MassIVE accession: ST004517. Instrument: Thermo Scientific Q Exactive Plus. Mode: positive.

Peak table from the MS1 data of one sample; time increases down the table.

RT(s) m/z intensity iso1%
16 88.076 2.0e6 -
24 88.076 2.1e6 -
39 142.589 1.7e6 -
39 92.042 9.2e5 -
39 265.015 3.9e6 27
39 95.044 3.8e6 -
39 83.039 2.8e6 -
39 92.541 2.8e6 -
39 223.989 2.6e6 21
39 86.993 2.4e6 -
39 143.997 2.3e6 -
39 103.050 1.9e6 -
39 92.043 1.8e6 -
39 101.025 1.8e6 -
39 167.013 1.8e6 -
39 152.038 1.7e6 -
39 112.967 1.4e6 -
39 218.983 1.3e6 -
39 141.051 1.1e6 -
39 195.621 1.1e6 -
39 263.933 1.1e6 -
39 118.035 1.1e6 -
39 200.972 9.2e5 22
39 239.966 8.4e5 -
39 211.592 8.0e5 -
39 260.010 8.0e5 -
39 265.930 7.8e5 -
39 283.026 7.8e5 -
39 216.950 7.8e5 -
39 156.592 7.7e5 -
39 105.003 7.6e5 -
39 91.027 7.6e5 -
39 257.977 7.4e5 -
39 281.943 7.3e5 -
39 100.547 6.5e5 -
39 84.038 6.3e5 -
39 228.614 6.0e5 -
39 102.970 5.9e5 -
39 88.990 4.9e5 -
39 267.928 4.9e5 -
